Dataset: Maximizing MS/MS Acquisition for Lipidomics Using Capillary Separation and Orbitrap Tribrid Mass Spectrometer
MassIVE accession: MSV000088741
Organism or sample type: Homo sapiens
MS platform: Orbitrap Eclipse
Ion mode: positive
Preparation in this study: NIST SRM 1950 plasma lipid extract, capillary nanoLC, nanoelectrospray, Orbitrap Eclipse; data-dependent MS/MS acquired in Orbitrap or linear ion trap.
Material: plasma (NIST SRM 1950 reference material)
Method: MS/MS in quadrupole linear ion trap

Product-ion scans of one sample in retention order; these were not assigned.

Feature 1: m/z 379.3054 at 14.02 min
* 68.9610; I=9
* 71.0730; I=48
* 80.9530; I=8
* 85.0911; I=49
* 89.0650; I=100
* 95.0431; I=15
* 102.0490; I=7
* 105.0740; I=8
* 106.9911; I=9
* 108.9660; I=10
* 121.1140; I=15
* 123.0830; I=23
* 133.0370; I=67
* 135.0951; I=9
* 149.0390; I=8
* 151.0060; I=8
* 177.1600; I=9
* 192.8570; I=7
* 195.1131; I=8
* 197.1540; I=7
* 208.8700; I=9
* 231.0950; I=9
* 231.9890; I=7
* 239.1470; I=12
* 250.1420; I=24
* 267.1200; I=23
* 272.0981; I=10
* 301.2170; I=12
* 309.0140; I=6
* 319.2120; I=47
* 321.1161; I=11
* 323.2040; I=42
* 333.2740; I=9
* 343.2941; I=6
* 351.1290; I=7
* 361.3151; I=23

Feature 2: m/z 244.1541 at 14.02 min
* 54.9840; I=89
* 57.0551; I=8
* 62.0511; I=5
* 69.0050; I=3
* 72.9510; I=24
* 80.9321; I=4
* 83.0571; I=100
* 85.0620; I=11
* 95.0120; I=4
* 102.0410; I=4
* 102.9290; I=4
* 112.1100; I=9
* 129.8770; I=8
* 131.9490; I=7
* 141.0851; I=6
* 141.8750; I=4
* 144.1680; I=4
* 145.9710; I=4
* 158.0220; I=4
* 159.8810; I=37
* 169.9280; I=5
* 180.1351; I=5
* 188.0771; I=13
* 201.9961; I=3
* 214.0211; I=5
* 215.9860; I=14
* 226.1730; I=8
* 233.7320; I=4

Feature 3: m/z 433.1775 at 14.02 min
* 56.9190; I=7
* 71.0921; I=6
* 85.0650; I=5
* 87.0060; I=3
* 88.9840; I=10
* 98.9901; I=9
* 119.0640; I=100
* 120.0711; I=53
* 121.0300; I=6
* 123.0000; I=5
* 133.0920; I=9
* 135.1600; I=12
* 136.0381; I=10
* 171.0550; I=3
* 177.1790; I=4
* 234.0860; I=3
* 240.1860; I=7
* 416.2320; I=5

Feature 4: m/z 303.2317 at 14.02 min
* 54.9611; I=4
* 57.0680; I=8
* 81.0281; I=6
* 84.9511; I=5
* 95.0360; I=9
* 96.9841; I=4
* 99.1030; I=17
* 100.0710; I=6
* 109.0370; I=10
* 119.1211; I=5
* 121.0870; I=9
* 123.0360; I=8
* 133.0550; I=5
* 135.1510; I=6
* 142.9730; I=5
* 147.1870; I=4
* 149.0040; I=7
* 163.1101; I=8
* 164.9850; I=6
* 171.2180; I=5
* 173.1441; I=8
* 187.0730; I=8
* 191.1280; I=7
* 199.1251; I=5
* 202.9640; I=4
* 214.9311; I=6
* 219.1510; I=4
* 227.1421; I=4
* 229.1750; I=12
* 243.1410; I=9
* 247.1100; I=8
* 257.0000; I=9
* 257.3210; I=6
* 267.1050; I=8
* 285.0610; I=17
* 303.2331; I=100

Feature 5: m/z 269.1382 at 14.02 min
* 54.9200; I=38
* 55.9070; I=7
* 56.9351; I=47
* 57.9460; I=6
* 68.9730; I=32
* 69.9700; I=9
* 71.0110; I=19
* 82.0360; I=10
* 83.0451; I=14
* 84.0640; I=7
* 84.9711; I=12
* 88.0420; I=25
* 95.0620; I=24
* 97.0791; I=22
* 98.0360; I=7
* 99.0421; I=100
* 100.0690; I=39
* 106.9670; I=9
* 109.0950; I=20
* 111.0141; I=7
* 114.0600; I=8
* 119.0630; I=10
* 121.0910; I=16
* 124.0911; I=14
* 133.1110; I=7
* 136.1610; I=6
* 136.9381; I=9
* 138.0840; I=11
* 158.2040; I=17
* 195.9210; I=14
* 207.0800; I=6
* 209.0060; I=6
* 210.1140; I=13
* 214.2210; I=10
* 227.9310; I=15
* 252.1420; I=17

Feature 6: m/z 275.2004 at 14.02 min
* 85.0220; I=4
* 95.0581; I=6
* 104.9800; I=100
* 197.0910; I=52
* 257.1331; I=6

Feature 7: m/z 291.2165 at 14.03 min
* 44.9001; I=17
* 57.0400; I=80
* 71.0440; I=41
* 81.0571; I=32
* 83.0021; I=23
* 85.0220; I=87
* 88.9960; I=46
* 93.0760; I=11
* 95.0551; I=24
* 96.9990; I=15
* 105.0161; I=19
* 107.1260; I=13
* 109.1130; I=27
* 113.0660; I=12
* 120.9940; I=100
* 123.0470; I=50
* 132.9430; I=24
* 135.0880; I=25
* 137.1190; I=15
* 147.0550; I=16
* 149.0800; I=19
* 151.0481; I=23
* 161.0551; I=12
* 175.0390; I=19
* 181.1200; I=19
* 189.1560; I=11
* 197.0800; I=31
* 199.1771; I=16
* 203.0260; I=16
* 215.2681; I=19
* 217.2330; I=25
* 231.1451; I=19
* 245.0701; I=23
* 249.1201; I=16
* 255.1240; I=34
* 273.2670; I=68

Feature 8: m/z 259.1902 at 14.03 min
* 54.9691; I=16
* 56.9891; I=36
* 57.9581; I=36
* 58.9340; I=12
* 69.0290; I=22
* 81.0080; I=15
* 83.1091; I=14
* 95.0431; I=28
* 96.9790; I=14
* 99.1071; I=15
* 106.9360; I=13
* 111.0780; I=56
* 119.1360; I=17
* 122.9640; I=31
* 124.9780; I=11
* 129.1091; I=51
* 131.0230; I=19
* 133.0960; I=18
* 137.0061; I=10
* 146.9930; I=18
* 157.0040; I=13
* 159.0181; I=25
* 161.0810; I=15
* 171.0711; I=16
* 173.1241; I=100
* 175.0551; I=28
* 181.1420; I=11
* 185.0660; I=34
* 189.1560; I=19
* 199.0100; I=17
* 203.0770; I=36
* 213.1070; I=21
* 215.0320; I=19
* 217.1500; I=28
* 231.2660; I=20
* 241.0381; I=39

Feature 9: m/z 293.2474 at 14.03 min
* 56.9731; I=4
* 95.0960; I=3
* 101.0551; I=13
* 123.0240; I=100
* 148.9570; I=9
* 197.0090; I=14

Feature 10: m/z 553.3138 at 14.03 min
* 102.0480; I=8
* 119.1280; I=7
* 123.1051; I=15
* 133.0811; I=6
* 149.0040; I=7
* 154.8660; I=9
* 201.0891; I=8
* 202.1601; I=8
* 221.1250; I=11
* 222.1711; I=7
* 223.0380; I=19
* 224.1881; I=14
* 224.9590; I=19
* 226.9560; I=14
* 239.0510; I=10
* 240.1071; I=11
* 241.0340; I=39
* 241.9920; I=6
* 257.2740; I=7
* 273.3441; I=7
* 284.9900; I=7
* 287.0551; I=6
* 299.2180; I=12
* 311.3070; I=8
* 334.8580; I=9
* 335.1970; I=61
* 336.1151; I=100
* 354.2240; I=21
* 355.1760; I=8
* 371.0670; I=9
* 373.0221; I=7
* 380.2801; I=6
* 476.7390; I=7
* 483.3031; I=12
* 501.3390; I=12
* 536.4150; I=12

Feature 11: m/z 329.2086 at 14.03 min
* 57.0381; I=12
* 68.9470; I=7
* 81.0090; I=5
* 83.0090; I=7
* 95.0480; I=4
* 97.0421; I=9
* 98.9510; I=100
* 111.0770; I=5
* 123.0320; I=7
* 128.9130; I=4
* 148.9440; I=3
* 162.9891; I=6
* 164.9621; I=5
* 172.9550; I=6
* 174.9630; I=10
* 177.0000; I=5
* 185.0521; I=5
* 187.0031; I=47
* 189.1631; I=5
* 198.9941; I=4
* 210.9950; I=6
* 213.1090; I=4
* 221.0540; I=5
* 222.1101; I=9
* 227.1720; I=3
* 228.9910; I=3
* 239.0100; I=4
* 240.0320; I=10
* 252.9901; I=4
* 254.9650; I=7
* 268.3150; I=21
* 269.0310; I=5
* 269.3310; I=7
* 273.0561; I=13
* 293.1870; I=4
* 311.2670; I=8

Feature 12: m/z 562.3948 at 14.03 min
* 73.0241; I=4
* 86.8910; I=14
* 89.0370; I=69
* 121.0331; I=14
* 131.1450; I=5
* 133.1030; I=100
* 134.0161; I=12
* 146.9891; I=7
* 149.0531; I=4
* 165.0331; I=22
* 167.0751; I=5
* 175.1100; I=3
* 177.0860; I=24
* 181.0351; I=4
* 191.1230; I=5
* 208.9450; I=8
* 209.2491; I=7
* 211.0590; I=4
* 219.1640; I=29
* 221.1770; I=6
* 235.0361; I=4
* 245.0830; I=3
* 253.1121; I=4
* 261.1310; I=4
* 263.1560; I=67
* 268.9380; I=5
* 284.3151; I=4
* 289.1870; I=3
* 307.3430; I=16
* 359.3971; I=3
* 403.3430; I=3
* 447.1860; I=12
* 526.3190; I=4
* 545.3840; I=25
* 562.4030; I=37

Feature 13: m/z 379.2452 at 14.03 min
* 57.0410; I=56
* 69.0000; I=11
* 71.0460; I=70
* 81.0160; I=22
* 83.1030; I=22
* 85.0990; I=54
* 87.0040; I=11
* 89.0900; I=100
* 96.9460; I=12
* 102.0080; I=18
* 105.0491; I=13
* 109.1491; I=32
* 123.1290; I=32
* 133.0810; I=75
* 149.0840; I=23
* 151.1370; I=26
* 159.0860; I=16
* 163.1070; I=12
* 164.8790; I=11
* 176.9811; I=15
* 193.1661; I=11
* 196.9740; I=13
* 208.9681; I=14
* 231.9601; I=17
* 239.0500; I=13
* 245.1840; I=13
* 250.1490; I=27
* 265.1650; I=15
* 267.0391; I=47
* 319.1711; I=60
* 321.1541; I=24
* 323.2200; I=38
* 333.1391; I=14
* 337.0130; I=20
* 351.1070; I=12
* 361.0510; I=36

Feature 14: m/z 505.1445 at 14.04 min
* 72.9701; I=3
* 119.0780; I=6
* 120.9440; I=100
* 122.9960; I=23
* 124.0790; I=6
* 133.0290; I=4
* 135.1060; I=3
* 136.1020; I=4
* 138.0170; I=36
* 147.1711; I=3
* 164.0261; I=3
* 165.1061; I=22
* 166.1670; I=4
* 167.0891; I=10
* 217.1761; I=6
* 218.1511; I=4
* 299.0061; I=5
* 300.9400; I=10
* 302.1451; I=3
* 335.1620; I=4
* 346.8280; I=3
* 359.1700; I=6
* 377.1151; I=4
* 387.3660; I=4
* 400.9301; I=5
* 408.8190; I=4
* 409.2260; I=4
* 411.1590; I=52
* 417.1690; I=4
* 418.9450; I=6
* 431.1871; I=4
* 443.1800; I=5
* 445.0830; I=4
* 459.1360; I=6
* 469.2080; I=4
* 487.1851; I=16

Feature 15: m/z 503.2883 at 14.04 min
* 86.0920; I=4
* 89.0770; I=12
* 90.9480; I=5
* 119.0931; I=6
* 120.9800; I=17
* 123.9920; I=10
* 135.9931; I=64
* 148.9870; I=10
* 164.9910; I=100
* 167.0830; I=9
* 168.1120; I=5
* 202.2071; I=4
* 218.0870; I=4
* 285.1190; I=3
* 286.0660; I=12
* 299.0490; I=25
* 317.0681; I=3
* 339.1040; I=7
* 345.0830; I=10
* 359.1541; I=6
* 409.2700; I=5
* 415.1100; I=11
* 467.3300; I=7
* 485.3290; I=5

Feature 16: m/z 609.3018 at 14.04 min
* 68.9920; I=7
* 87.0001; I=7
* 90.9400; I=16
* 117.9940; I=6
* 119.0100; I=100
* 120.1311; I=12
* 120.9350; I=9
* 128.9870; I=9
* 133.1110; I=22
* 134.1051; I=27
* 135.1631; I=30
* 146.9951; I=10
* 149.0441; I=11
* 150.1100; I=8
* 164.8180; I=6
* 225.0840; I=20
* 226.0451; I=11
* 228.2090; I=7
* 239.1080; I=23
* 240.0671; I=14
* 241.2661; I=6
* 266.0820; I=7
* 279.0221; I=6
* 296.2350; I=23
* 298.9151; I=12
* 313.1780; I=10
* 335.1070; I=18
* 349.2610; I=6
* 357.1650; I=7
* 391.0370; I=11
* 429.1190; I=6
* 430.1030; I=7
* 430.4180; I=6
* 458.2720; I=11
* 591.2430; I=15
* 592.2000; I=11

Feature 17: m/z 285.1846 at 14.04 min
* 54.9711; I=35
* 56.9501; I=100
* 62.9540; I=22
* 66.9980; I=28
* 69.0360; I=61
* 71.0260; I=59
* 81.0320; I=44
* 84.0421; I=28
* 85.0310; I=29
* 88.1010; I=22
* 95.0500; I=62
* 97.0410; I=34
* 99.0301; I=77
* 109.0740; I=51
* 123.1400; I=40
* 125.0270; I=27
* 135.0790; I=23
* 142.0940; I=35
* 143.0540; I=31
* 144.9201; I=25
* 149.0980; I=22
* 155.0390; I=23
* 159.9671; I=54
* 160.9970; I=37
* 172.9040; I=31
* 183.0741; I=32
* 187.1580; I=27
* 196.9711; I=23
* 203.1060; I=21
* 216.0310; I=22
* 225.0980; I=34
* 229.2760; I=27
* 239.2070; I=34
* 267.2280; I=68
* 268.1240; I=20
* 268.8810; I=73

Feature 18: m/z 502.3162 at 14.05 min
* 88.0770; I=100
* 89.0150; I=3
* 102.1030; I=9
* 119.0560; I=22
* 135.0301; I=4
* 361.2680; I=6
* 431.2840; I=4
* 449.1481; I=5
* 467.2810; I=4
* 484.1281; I=4

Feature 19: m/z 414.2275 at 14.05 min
* 56.9150; I=11
* 60.0781; I=6
* 67.0590; I=7
* 71.0090; I=6
* 83.0461; I=8
* 85.0690; I=32
* 95.0100; I=19
* 96.9880; I=23
* 100.1401; I=8
* 107.0740; I=4
* 109.0270; I=7
* 111.0280; I=6
* 112.9160; I=7
* 119.0380; I=100
* 120.0850; I=6
* 133.0961; I=38
* 135.0701; I=17
* 156.9980; I=4
* 184.1720; I=4
* 215.9950; I=5
* 217.2380; I=4
* 240.2341; I=4
* 241.8740; I=5
* 247.0620; I=21
* 264.2100; I=5
* 273.2400; I=5
* 287.0440; I=5
* 298.7291; I=5
* 301.0951; I=9
* 302.2540; I=8
* 335.0521; I=5
* 343.1100; I=9
* 351.2740; I=6
* 354.3840; I=4
* 361.2600; I=19
* 396.1610; I=9

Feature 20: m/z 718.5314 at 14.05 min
* 71.0210; I=7
* 83.0031; I=19
* 85.0851; I=33
* 87.0521; I=14
* 89.0150; I=100
* 91.0090; I=7
* 102.0600; I=10
* 119.1290; I=13
* 120.8640; I=10
* 133.0370; I=77
* 174.9601; I=8
* 177.0550; I=25
* 184.2360; I=11
* 189.9581; I=8
* 201.2090; I=6
* 202.0250; I=10
* 218.8780; I=6
* 277.0890; I=9
* 284.0590; I=6
* 334.6950; I=9
* 365.0141; I=8
* 367.2211; I=7
* 375.8960; I=9
* 397.9230; I=6
* 467.7491; I=9
* 473.2700; I=8
* 486.2860; I=6
* 517.7940; I=11
* 523.7031; I=7
* 527.3621; I=6
* 539.6940; I=9
* 567.5521; I=6
* 599.1380; I=6
* 625.2450; I=12
* 658.4521; I=9
* 668.2680; I=9

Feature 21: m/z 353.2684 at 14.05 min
* 56.9590; I=20
* 68.9810; I=6
* 70.9820; I=10
* 81.0350; I=10
* 82.9771; I=10
* 85.0480; I=13
* 89.0150; I=10
* 95.1160; I=9
* 98.9700; I=12
* 106.9871; I=5
* 109.1441; I=8
* 111.0720; I=11
* 121.1340; I=6
* 123.0391; I=10
* 133.0170; I=11
* 137.1290; I=6
* 143.0301; I=5
* 146.9930; I=5
* 165.0560; I=6
* 171.0601; I=7
* 174.9811; I=7
* 195.1161; I=7
* 196.0110; I=5
* 239.0970; I=10
* 241.0130; I=7
* 251.2310; I=5
* 253.1300; I=16
* 265.0210; I=6
* 279.0760; I=7
* 291.1170; I=7
* 295.1800; I=38
* 297.2230; I=100
* 311.1450; I=6
* 317.3780; I=7
* 335.2620; I=19
* 336.2191; I=6

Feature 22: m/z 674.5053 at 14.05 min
* 71.0070; I=7
* 73.0370; I=11
* 83.0971; I=15
* 85.0640; I=42
* 87.0100; I=11
* 89.0940; I=100
* 102.1260; I=9
* 119.0740; I=7
* 123.1160; I=19
* 130.8280; I=7
* 133.0540; I=70
* 135.0770; I=7
* 177.1320; I=37
* 180.0261; I=7
* 202.0711; I=10
* 328.2550; I=9
* 332.2690; I=8
* 336.0490; I=9
* 342.1011; I=14
* 349.2030; I=9
* 390.7430; I=7
* 402.8661; I=8
* 409.6560; I=10
* 444.3260; I=8
* 454.9370; I=9
* 459.4131; I=23
* 503.1741; I=7
* 513.9270; I=14
* 516.5680; I=7
* 525.3430; I=8
* 533.3000; I=7
* 547.0690; I=11
* 564.5900; I=9
* 639.3280; I=17
* 657.3481; I=11
* 665.5840; I=13

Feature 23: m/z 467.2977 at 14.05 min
* 56.9370; I=6
* 69.0250; I=2
* 70.9640; I=5
* 83.0820; I=3
* 85.1080; I=6
* 133.1181; I=15
* 136.0100; I=2
* 137.0081; I=4
* 141.1001; I=5
* 149.0110; I=2
* 152.9080; I=2
* 165.1280; I=2
* 177.2160; I=4
* 180.9370; I=4
* 184.1550; I=5
* 197.2040; I=2
* 209.2061; I=2
* 237.2540; I=2
* 239.3030; I=2
* 241.0160; I=3
* 283.1010; I=2
* 295.0260; I=2
* 301.2731; I=2
* 328.9971; I=2
* 334.9160; I=2
* 355.1420; I=4
* 365.0981; I=2
* 367.1400; I=3
* 389.2790; I=2
* 393.2310; I=3
* 394.3150; I=2
* 407.2480; I=3
* 411.1510; I=7
* 431.2630; I=2
* 450.1700; I=2
* 467.2910; I=100

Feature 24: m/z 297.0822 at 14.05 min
* 55.0090; I=22
* 56.9130; I=52
* 58.0100; I=18
* 58.9010; I=14
* 59.9781; I=29
* 66.9931; I=14
* 68.9760; I=22
* 73.0260; I=32
* 74.0520; I=15
* 81.0820; I=38
* 83.1091; I=38
* 84.9850; I=36
* 91.0831; I=24
* 92.0360; I=14
* 95.1330; I=27
* 97.0930; I=34
* 109.1281; I=25
* 111.0380; I=17
* 121.0601; I=20
* 121.9921; I=20
* 134.1170; I=37
* 135.0070; I=15
* 136.0501; I=16
* 140.0910; I=25
* 213.9881; I=18
* 225.1910; I=21
* 225.9520; I=44
* 227.0340; I=51
* 227.9590; I=97
* 235.2151; I=17
* 256.3091; I=16
* 280.2220; I=55
* 281.1741; I=20
* 282.1071; I=100
* 283.7610; I=25
* 284.0810; I=44

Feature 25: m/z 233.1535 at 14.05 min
* 44.9110; I=29
* 57.0350; I=55
* 58.9730; I=16
* 69.0661; I=29
* 71.0250; I=19
* 81.0390; I=26
* 83.0920; I=18
* 84.9841; I=9
* 89.0671; I=13
* 91.0791; I=15
* 93.0610; I=23
* 95.0560; I=21
* 97.0810; I=10
* 105.0520; I=24
* 106.9790; I=31
* 109.0700; I=34
* 119.0260; I=10
* 121.0530; I=31
* 123.0591; I=19
* 131.0761; I=12
* 132.9830; I=20
* 135.0020; I=19
* 137.0310; I=12
* 144.9871; I=18
* 147.0220; I=23
* 149.0340; I=39
* 159.0840; I=12
* 163.1251; I=11
* 173.0770; I=13
* 177.0400; I=46
* 187.0081; I=15
* 191.1140; I=16
* 202.9750; I=14
* 205.2040; I=19
* 215.1300; I=35
* 218.0910; I=100

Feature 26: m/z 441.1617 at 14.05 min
* 56.9931; I=8
* 57.9861; I=4
* 71.0350; I=14
* 85.1160; I=20
* 86.0541; I=5
* 89.0940; I=26
* 90.0210; I=3
* 99.0340; I=100
* 102.0351; I=7
* 109.1010; I=4
* 119.1251; I=88
* 121.0940; I=4
* 123.0460; I=4
* 133.0720; I=30
* 133.9120; I=5
* 153.1280; I=6
* 159.0101; I=4
* 165.0681; I=3
* 177.0731; I=6
* 181.1210; I=5
* 193.0371; I=6
* 201.0560; I=4
* 201.9760; I=3
* 202.9910; I=4
* 239.0421; I=3
* 283.1261; I=5
* 284.1160; I=7
* 293.1370; I=3
* 315.1731; I=10
* 343.2771; I=3
* 352.1970; I=39
* 381.1830; I=4
* 413.1001; I=4
* 423.1671; I=6
* 424.2510; I=7

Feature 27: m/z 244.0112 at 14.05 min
* 54.9110; I=71
* 56.9740; I=8
* 57.9310; I=4
* 62.0171; I=7
* 69.0350; I=5
* 72.9530; I=23
* 81.0530; I=3
* 83.0411; I=100
* 84.9400; I=10
* 95.0791; I=6
* 97.1221; I=3
* 101.9931; I=5
* 103.0090; I=4
* 109.0360; I=3
* 112.0280; I=12
* 113.9550; I=3
* 121.0210; I=4
* 135.0561; I=3
* 141.0190; I=4
* 144.0380; I=5
* 157.9660; I=4
* 160.0130; I=27
* 161.9800; I=4
* 188.1290; I=6
* 198.9390; I=4
* 202.0740; I=5
* 216.0320; I=15
* 225.9370; I=5
* 226.2840; I=7
* 229.0381; I=5

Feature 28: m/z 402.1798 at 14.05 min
* 71.0271; I=10
* 72.9320; I=14
* 81.0171; I=12
* 89.0950; I=9
* 91.0490; I=11
* 99.0421; I=100
* 99.9950; I=41
* 107.1060; I=7
* 111.0390; I=15
* 121.0620; I=9
* 125.1550; I=16
* 128.9440; I=15
* 149.0700; I=37
* 156.9030; I=8
* 167.0100; I=25
* 167.9380; I=17
* 171.1970; I=30
* 184.9830; I=17
* 202.1180; I=7
* 220.8861; I=16
* 221.2120; I=24
* 222.1300; I=44
* 225.0051; I=81
* 226.0670; I=81
* 227.0490; I=13
* 228.0561; I=12
* 239.0361; I=51
* 240.0571; I=50
* 295.0460; I=17
* 296.0251; I=64
* 300.0880; I=31
* 301.1760; I=23
* 313.1710; I=13
* 314.0840; I=34
* 347.3100; I=13
* 385.2761; I=10

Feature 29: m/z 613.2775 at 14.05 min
* 119.0931; I=7
* 301.0591; I=20
* 335.1260; I=100
* 355.8730; I=5
* 356.9660; I=6
* 357.9480; I=5
* 595.1671; I=3

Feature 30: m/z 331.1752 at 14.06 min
* 56.9460; I=16
* 70.9760; I=9
* 80.9401; I=18
* 83.0950; I=8
* 91.0660; I=54
* 92.0981; I=24
* 95.0470; I=13
* 97.0380; I=14
* 99.0270; I=100
* 101.0741; I=13
* 107.0661; I=7
* 108.0681; I=47
* 109.0930; I=13
* 117.0260; I=7
* 121.0831; I=13
* 123.1591; I=8
* 135.1380; I=9
* 137.1301; I=7
* 147.0850; I=8
* 149.0720; I=39
* 149.9801; I=16
* 161.0840; I=9
* 165.0411; I=9
* 174.9990; I=9
* 177.0030; I=11
* 189.1500; I=12
* 202.1831; I=7
* 203.0771; I=8
* 204.9880; I=11
* 227.0440; I=7
* 238.0931; I=9
* 253.1760; I=8
* 271.1541; I=15
* 274.9490; I=11
* 285.1330; I=9
* 313.0400; I=18
